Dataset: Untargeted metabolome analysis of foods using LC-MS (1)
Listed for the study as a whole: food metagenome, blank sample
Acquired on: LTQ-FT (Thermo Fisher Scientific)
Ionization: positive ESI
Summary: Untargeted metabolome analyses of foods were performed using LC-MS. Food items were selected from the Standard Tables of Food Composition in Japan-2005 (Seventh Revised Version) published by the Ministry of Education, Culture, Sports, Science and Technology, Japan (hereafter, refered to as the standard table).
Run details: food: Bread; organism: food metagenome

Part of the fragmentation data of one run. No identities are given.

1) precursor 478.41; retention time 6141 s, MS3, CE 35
strong (>30%): 419.3877

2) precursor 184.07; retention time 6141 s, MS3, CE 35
strong (>30%): 86.0024 124.9229
medium (5-30%): 60.0465 166.0707
weak (<5%): 70.9938

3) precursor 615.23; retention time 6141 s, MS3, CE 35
strong (>30%): 441.3417 597.3978
medium (5-30%): 331.2402 341.3317 497.4067 515.3474

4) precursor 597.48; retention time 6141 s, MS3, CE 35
strong (>30%): 313.1306 441.2997 497.4866 569.6821
medium (5-30%): 230.9198 257.2304 341.0679 395.5406 469.4482

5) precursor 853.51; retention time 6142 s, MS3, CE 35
strong (>30%): 413.3798 441.1640 579.4017 597.3056 753.8027
medium (5-30%): 405.3444 469.3420 569.2916 580.0209

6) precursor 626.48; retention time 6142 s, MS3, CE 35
strong (>30%): 373.0140 391.0401 415.1329
medium (5-30%): 374.2982

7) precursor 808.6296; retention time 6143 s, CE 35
strong (>30%): 496.4109
medium (5-30%): 419.3926

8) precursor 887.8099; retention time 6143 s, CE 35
strong (>30%): 373.3392 556.2692 557.3773 575.4037 625.6078
medium (5-30%): 355.2119 531.8341 574.4468 604.8286 643.1982 647.6287 659.5718 715.6451 719.5302 724.9561 751.6840 802.7252 870.0533

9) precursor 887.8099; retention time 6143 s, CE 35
strong (>30%): 853.5080
medium (5-30%): 373.2168 576.5907 753.2718
weak (<5%): 374.3477 558.6925 574.5192 625.4741 854.1497

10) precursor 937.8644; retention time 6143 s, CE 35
strong (>30%): 372.9767 417.1194 418.2345 428.9886 431.1227 603.3858 625.3566 626.5217 643.7397
medium (5-30%): 433.3058 435.2440 489.9979 668.9352 683.7188 685.7524 698.2850 776.5942 884.7079

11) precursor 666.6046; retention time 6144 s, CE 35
strong (>30%): 617.3213 648.6341
medium (5-30%): 322.8142 327.1603 336.2254 342.3199 411.8959 441.3947 443.2612 556.4144 572.4604 589.2232 597.2369 599.3395 615.8544 647.8785 649.5919
weak (<5%): 422.2521

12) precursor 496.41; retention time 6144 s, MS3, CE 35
strong (>30%): 419.3633
medium (5-30%): 437.3098 478.4887
